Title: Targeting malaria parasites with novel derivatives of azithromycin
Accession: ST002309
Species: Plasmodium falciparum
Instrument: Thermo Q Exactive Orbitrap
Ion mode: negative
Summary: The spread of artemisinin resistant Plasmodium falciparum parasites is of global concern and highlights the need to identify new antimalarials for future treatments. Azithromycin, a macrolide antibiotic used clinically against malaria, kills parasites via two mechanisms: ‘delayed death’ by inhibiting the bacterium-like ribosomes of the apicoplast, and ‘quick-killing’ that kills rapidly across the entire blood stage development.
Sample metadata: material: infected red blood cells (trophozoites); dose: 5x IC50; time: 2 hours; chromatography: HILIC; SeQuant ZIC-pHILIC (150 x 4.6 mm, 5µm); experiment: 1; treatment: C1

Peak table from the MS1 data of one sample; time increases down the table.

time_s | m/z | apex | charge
590 | 833.745 | 8.5e4 | -
590 | 1142.616 | 7.9e4 | -
590 | 301.062 | 3.5e4 | -
591 | 188.972 | 1.3e5 | -
591 | 188.953 | 1.3e5 | -
591 | 228.975 | 9.3e4 | -
591 | 228.902 | 6.8e4 | -
592 | 302.970 | 9.8e4 | -
592 | 379.890 | 9.0e4 | -
592 | 813.735 | 8.3e4 | -
592 | 666.282 | 7.9e4 | -
592 | 190.955 | 7.2e4 | -
592 | 368.941 | 4.0e4 | -
592 | 404.155 | 3.9e4 | -
593 | 122.952 | 1.1e5 | -
593 | 451.304 | 4.3e4 | -
594 | 157.013 | 2.1e5 | -
594 | 295.405 | 1.3e5 | -
595 | 453.850 | 1.8e5 | -
595 | 327.168 | 1.5e5 | -
595 | 754.081 | 1.0e5 | -
596 | 753.828 | 1.3e5 | -
596 | 187.098 | 3.5e4 | -
596 | 237.059 | 3.5e4 | -
597 | 188.967 | 1.6e5 | -
597 | 188.906 | 1.3e5 | -
597 | 348.888 | 1.2e5 | -
597 | 377.984 | 1.2e5 | -
597 | 228.969 | 1.1e5 | -
597 | 879.791 | 4.1e4 | -
597 | 115.077 | 4.1e4 | -
598 | 296.908 | 1.9e5 | -
598 | 188.922 | 1.6e5 | -
598 | 228.908 | 1.4e5 | -
598 | 314.919 | 1.2e5 | -
598 | 237.052 | 8.5e4 | -
598 | 524.868 | 8.4e4 | -
598 | 182.010 | 7.9e4 | -
598 | 168.973 | 7.5e4 | -
598 | 162.953 | 4.9e4 | -
598 | 281.114 | 3.5e4 | -
599 | 473.860 | 1.1e5 | -
599 | 273.926 | 9.6e4 | -
600 | 719.765 | 8.0e4 | -
600 | 274.927 | 6.4e4 | -
600 | 758.769 | 3.6e4 | -
601 | 123.971 | 2.1e5 | -
601 | 357.907 | 3.5e4 | -
602 | 773.825 | 1.0e5 | -
602 | 647.863 | 8.2e4 | -
603 | 102.990 | 1.4e5 | -
603 | 621.815 | 1.4e5 | -
603 | 652.789 | 1.3e5 | -
603 | 473.001 | 6.7e4 | -
603 | 506.794 | 4.6e4 | -
603 | 474.314 | 4.3e4 | -
604 | 613.800 | 2.0e5 | -
604 | 122.980 | 4.2e4 | -
605 | 168.962 | 1.1e5 | -
605 | 489.419 | 9.3e4 | -
605 | 190.954 | 8.3e4 | -
605 | 96.970 | 5.2e4 | -
605 | 227.202 | 3.5e4 | -
605 | 235.076 | 3.5e4 | -
606 | 247.094 | 2.3e5 | -
606 | 700.846 | 1.4e5 | -
606 | 122.983 | 9.8e4 | -
606 | 91.040 | 9.2e4 | -
606 | 632.174 | 4.4e4 | -
606 | 100.996 | 4.4e4 | -
606 | 140.984 | 4.1e4 | -
607 | 269.076 | 4.4e4 | -
608 | 519.917 | 1.1e5 | -
608 | 544.289 | 8.5e4 | -
609 | 590.815 | 2.2e5 | -
609 | 303.909 | 1.0e5 | -
609 | 789.403 | 9.0e4 | -
609 | 142.982 | 9.0e4 | -
609 | 508.837 | 4.7e4 | -
610 | 431.869 | 2.0e5 | -
610 | 806.812 | 1.2e5 | -
611 | 652.789 | 2.1e5 | -
611 | 402.872 | 1.8e5 | -
611 | 441.864 | 1.4e5 | -
611 | 188.953 | 1.2e5 | -
611 | 524.869 | 5.2e4 | -
612 | 313.918 | 1.8e5 | -
612 | 526.838 | 1.5e5 | -
612 | 879.790 | 1.0e5 | -
612 | 163.964 | 9.3e4 | -
612 | 105.936 | 8.8e4 | -
612 | 325.904 | 5.4e4 | -
612 | 420.878 | 4.8e4 | -
612 | 190.955 | 4.8e4 | -
612 | 272.019 | 4.8e4 | -
613 | 250.037 | 1.7e5 | -
613 | 460.219 | 5.4e4 | -
613 | 218.614 | 4.5e4 | -
614 | 124.972 | 1.9e5 | -
614 | 188.957 | 1.7e5 | -
614 | 473.861 | 9.5e4 | -
614 | 239.140 | 5.0e4 | -
614 | 237.045 | 1.7e5 | -
614 | 312.012 | 1.6e5 | -
614 | 477.926 | 1.4e5 | -
614 | 188.906 | 1.3e5 | -
614 | 610.824 | 1.0e5 | -
614 | 121.030 | 5.8e4 | -
614 | 742.837 | 5.7e4 | -
615 | 456.433 | 1.5e5 | -
615 | 230.115 | 1.4e5 | -
615 | 1003.668 | 9.3e4 | -
615 | 614.801 | 5.5e4 | -
615 | 164.964 | 5.5e4 | -
615 | 424.945 | 5.0e4 | -
616 | 744.931 | 1.1e5 | -
616 | 561.910 | 1.0e5 | -
616 | 535.311 | 1.0e5 | -
616 | 170.080 | 5.9e4 | -
617 | 466.936 | 1.9e5 | -
617 | 678.866 | 1.1e5 | -
617 | 405.058 | 6.7e4 | -
618 | 188.962 | 1.1e5 | -
618 | 168.050 | 6.0e4 | -
619 | 511.997 | 1.1e5 | -
619 | 124.002 | 4.4e4 | -
620 | 473.001 | 2.1e5 | -
620 | 155.010 | 1.4e5 | -
620 | 102.990 | 1.3e5 | -
620 | 261.081 | 6.1e4 | -
621 | 629.949 | 6.9e4 | -
621 | 167.058 | 6.2e4 | -
623 | 741.499 | 1.7e5 | -
625 | 93.973 | 2.3e5 | -
625 | 535.001 | 1.8e5 | -
626 | 409.028 | 1.9e5 | -
626 | 626.121 | 2.7e5 | -
626 | 766.913 | 2.4e5 | -
626 | 511.025 | 2.2e5 | -
627 | 627.117 | 2.6e5 | -
627 | 921.030 | 2.3e5 | -
628 | 685.025 | 2.7e5 | -
628 | 753.064 | 2.2e5 | -
628 | 301.088 | 1.9e5 | -
628 | 219.080 | 9.3e4 | -
629 | 969.179 | 2.5e5 | -
629 | 899.049 | 2.5e5 | -
629 | 463.260 | 2.3e5 | -
629 | 168.962 | 1.0e5 | -
630 | 837.047 | 2.2e5 | -
630 | 259.028 | 9.2e4 | -
631 | 885.200 | 2.5e5 | -
631 | 235.076 | 2.4e5 | -
631 | 607.968 | 1.1e5 | -
632 | 93.973 | 2.9e5 | -
632 | 565.975 | 2.6e5 | -
632 | 665.138 | 1.0e5 | -
633 | 259.102 | 2.6e5 | -
633 | 643.033 | 2.2e5 | -
634 | 487.306 | 2.8e5 | -
634 | 788.895 | 2.2e5 | -
634 | 262.073 | 2.0e5 | -
634 | 106.981 | 7.9e4 | -
635 | 577.969 | 2.6e5 | -
635 | 101.989 | 2.3e5 | -
635 | 741.500 | 1.5e5 | -
635 | 166.950 | 8.3e4 | -
636 | 744.932 | 1.8e5 | -
637 | 145.979 | 1.9e5 | -
637 | 281.112 | 1.8e5 | -
638 | 185.971 | 2.6e5 | -
638 | 128.035 | 7.6e4 | -
638 | 519.918 | 6.5e4 | -
638 | 100.973 | 5.1e4 | -
639 | 590.815 | 2.4e5 | -
639 | 167.961 | 1.8e5 | -
639 | 303.092 | 5.6e4 | -
639 | 495.293 | 5.2e4 | -
640 | 237.140 | 1.3e5 | -
640 | 722.948 | 1.1e5 | -
640 | 379.889 | 4.9e4 | -
641 | 652.789 | 2.2e5 | -
641 | 753.828 | 1.4e5 | -
641 | 647.863 | 1.2e5 | -
642 | 773.828 | 1.3e5 | -
642 | 188.910 | 1.2e5 | -
643 | 313.918 | 1.9e5 | -
643 | 700.846 | 1.3e5 | -
643 | 761.480 | 1.2e5 | -
643 | 150.962 | 5.6e4 | -
643 | 105.936 | 4.4e4 | -
644 | 290.029 | 1.2e5 | -
644 | 678.864 | 9.9e4 | -
644 | 508.837 | 8.7e4 | -
645 | 186.972 | 1.8e5 | -
645 | 441.864 | 1.2e5 | -
645 | 489.419 | 1.1e5 | -
645 | 992.689 | 8.8e4 | -
645 | 190.955 | 5.2e4 | -
646 | 314.919 | 1.2e5 | -
646 | 632.173 | 3.9e4 | -
647 | 250.037 | 1.7e5 | -
647 | 167.058 | 8.7e4 | -
647 | 170.997 | 8.5e4 | -
647 | 474.314 | 7.8e4 | -
647 | 91.638 | 5.0e4 | -
648 | 188.973 | 9.6e4 | -
648 | 1003.667 | 9.3e4 | -
648 | 169.098 | 8.5e4 | -
648 | 100.999 | 6.2e4 | -
649 | 402.872 | 2.1e5 | -
649 | 122.957 | 1.1e5 | -
649 | 100.978 | 1.0e5 | -
649 | 288.157 | 9.8e4 | -
650 | 336.899 | 2.8e5 | -
650 | 188.922 | 1.8e5 | -
650 | 228.908 | 1.5e5 | -
650 | 168.962 | 1.2e5 | -
650 | 535.312 | 9.7e4 | -
650 | 157.123 | 9.4e4 | -
650 | 168.973 | 9.4e4 | -
650 | 524.869 | 9.1e4 | -
650 | 100.997 | 8.7e4 | -
650 | 379.890 | 8.4e4 | -
650 | 294.870 | 8.4e4 | -
650 | 272.019 | 7.5e4 | -
651 | 123.971 | 2.6e5 | -
651 | 208.954 | 1.8e5 | -
651 | 312.011 | 1.6e5 | -
651 | 1142.619 | 9.2e4 | -
651 | 705.796 | 4.0e4 | -
651 | 897.706 | 2.4e5 | -
651 | 696.776 | 1.8e5 | -
651 | 694.806 | 1.5e5 | -
651 | 601.806 | 1.4e5 | -
651 | 228.893 | 1.2e5 | -
651 | 122.951 | 1.1e5 | -
651 | 377.983 | 1.1e5 | -
651 | 613.298 | 5.3e4 | -
652 | 473.311 | 1.9e5 | -
652 | 970.686 | 9.7e4 | -
652 | 188.962 | 9.3e4 | -
652 | 860.048 | 7.9e4 | -
652 | 206.970 | 7.7e4 | -
653 | 142.982 | 1.0e5 | -
653 | 886.725 | 9.5e4 | -
655 | 141.982 | 1.0e5 | -
655 | 451.362 | 3.8e4 | -
656 | 389.877 | 2.8e5 | -
656 | 568.833 | 2.3e5 | -
656 | 643.797 | 1.6e5 | -
656 | 448.119 | 1.3e5 | -
656 | 732.093 | 1.2e5 | -
656 | 719.763 | 1.0e5 | -
656 | 140.984 | 8.2e4 | -
656 | 727.779 | 7.1e4 | -
656 | 91.639 | 6.7e4 | -
656 | 1089.637 | 6.6e4 | -
657 | 303.909 | 1.1e5 | -
657 | 666.781 | 5.2e4 | -
657 | 738.111 | 5.0e4 | -
658 | 426.137 | 2.1e5 | -
658 | 699.480 | 8.0e4 | -
658 | 184.985 | 5.9e4 | -
659 | 314.900 | 2.9e5 | -
659 | 507.836 | 1.4e5 | -
659 | 652.817 | 1.3e5 | -
659 | 495.293 | 9.5e4 | -
659 | 190.955 | 8.7e4 | -
659 | 702.793 | 3.8e4 | -
660 | 122.983 | 1.4e5 | -
660 | 228.970 | 1.4e5 | -
660 | 663.806 | 1.2e5 | -
660 | 105.936 | 7.4e4 | -
660 | 184.997 | 5.2e4 | -
661 | 188.969 | 1.4e5 | -
661 | 630.833 | 1.1e5 | -
661 | 162.953 | 8.0e4 | -
661 | 316.152 | 6.9e4 | -
662 | 348.388 | 2.7e5 | -
662 | 368.384 | 2.2e5 | -
662 | 190.583 | 2.1e5 | -
662 | 758.776 | 1.1e5 | -
662 | 190.955 | 1.0e5 | -
662 | 873.380 | 9.4e4 | -
662 | 164.964 | 8.5e4 | -
662 | 504.860 | 8.4e4 | -
662 | 705.798 | 8.2e4 | -
662 | 613.298 | 8.2e4 | -
662 | 233.078 | 7.0e4 | -
662 | 417.976 | 6.6e4 | -
662 | 274.926 | 4.3e4 | -
663 | 780.758 | 1.1e5 | -
663 | 833.744 | 1.1e5 | -
663 | 749.761 | 1.1e5 | -
663 | 228.913 | 1.1e5 | -
663 | 273.925 | 8.5e4 | -
664 | 1036.654 | 2.7e5 | -
664 | 895.369 | 1.1e5 | -
664 | 122.959 | 1.1e5 | -
664 | 122.961 | 9.7e4 | -
665 | 159.078 | 2.2e5 | -
665 | 168.973 | 1.0e5 | -
665 | 171.066 | 1.0e5 | -
665 | 730.786 | 8.1e4 | -
665 | 256.927 | 7.7e4 | -
665 | 199.170 | 7.2e4 | -
665 | 641.824 | 7.1e4 | -
665 | 966.011 | 6.8e4 | -
666 | 908.707 | 2.5e5 | -
666 | 560.316 | 7.9e4 | -
666 | 719.096 | 3.4e4 | -
667 | 102.990 | 1.5e5 | -
667 | 822.753 | 1.1e5 | -
667 | 719.263 | 8.8e4 | -
668 | 663.807 | 1.6e5 | -
668 | 442.864 | 1.4e5 | -
668 | 495.841 | 1.3e5 | -
668 | 610.825 | 1.3e5 | -
668 | 855.726 | 9.1e4 | -
668 | 1120.633 | 6.1e4 | -
668 | 506.794 | 5.1e4 | -
668 | 188.036 | 4.4e4 | -
668 | 845.729 | 4.3e4 | -
669 | 188.962 | 5.3e4 | -
669 | 919.696 | 3.8e4 | -
669 | 124.002 | 3.7e4 | -
670 | 146.980 | 1.3e5 | -
670 | 736.799 | 1.3e5 | -
670 | 256.237 | 9.0e4 | -
670 | 228.901 | 8.7e4 | -
670 | 864.735 | 7.0e4 | -
670 | 580.314 | 6.6e4 | -
670 | 746.753 | 3.8e4 | -
670 | 390.379 | 3.8e4 | -
670 | 277.145 | 3.7e4 | -
671 | 401.370 | 2.3e5 | -
671 | 526.836 | 2.3e5 | -
671 | 802.740 | 2.3e5 | -
671 | 683.439 | 2.1e5 | -
671 | 613.800 | 1.8e5 | -
671 | 838.057 | 1.4e5 | -
671 | 674.797 | 1.3e5 | -
671 | 188.916 | 1.1e5 | -
671 | 122.977 | 9.9e4 | -
671 | 163.964 | 9.2e4 | -
671 | 122.955 | 5.7e4 | -
671 | 772.747 | 5.0e4 | -
671 | 188.906 | 1.6e5 | -
671 | 931.693 | 1.1e5 | -
671 | 707.770 | 1.1e5 | -
672 | 754.082 | 1.7e5 | -
672 | 970.690 | 9.5e4 | -
672 | 485.853 | 9.4e4 | -
672 | 792.245 | 7.4e4 | -
672 | 204.913 | 4.9e4 | -
672 | 928.723 | 3.8e4 | -
673 | 877.709 | 2.0e5 | -
673 | 225.065 | 1.0e5 | -
674 | 348.888 | 1.4e5 | -
674 | 453.335 | 1.3e5 | -
674 | 1003.670 | 9.7e4 | -
674 | 813.735 | 7.9e4 | -
674 | 826.731 | 7.4e4 | -
674 | 219.099 | 7.1e4 | -
675 | 844.726 | 2.6e5 | -
675 | 188.962 | 9.4e4 | -
676 | 189.088 | 1.2e5 | -
676 | 506.794 | 3.6e4 | -
677 | 535.312 | 7.6e4 | -
677 | 272.019 | 5.9e4 | -
677 | 218.080 | 5.6e4 | -
678 | 473.860 | 1.9e5 | -
678 | 537.833 | 1.8e5 | -
678 | 437.168 | 1.6e5 | 1
678 | 157.026 | 1.4e5 | -
678 | 245.114 | 1.1e5 | -
678 | 228.976 | 1.0e5 | -
678 | 228.894 | 9.7e4 | -
678 | 122.984 | 9.5e4 | -
678 | 485.854 | 9.1e4 | -
678 | 100.999 | 8.6e4 | -
678 | 739.261 | 8.2e4 | -
678 | 580.313 | 7.3e4 | -
678 | 140.984 | 4.3e4 | -
678 | 1116.640 | 3.9e4 | -
678 | 206.987 | 3.9e4 | -
679 | 515.851 | 1.2e5 | -
679 | 122.977 | 9.0e4 | -
679 | 281.249 | 8.3e4 | -
679 | 614.801 | 7.9e4 | -
680 | 725.807 | 8.1e4 | -
680 | 182.010 | 6.3e4 | -
680 | 504.859 | 5.6e4 | -
681 | 1014.672 | 2.6e5 | -
681 | 833.743 | 7.7e4 | -
681 | 207.075 | 6.9e4 | -
681 | 724.773 | 6.1e4 | -
681 | 279.099 | 6.0e4 | -
681 | 221.155 | 5.8e4 | -
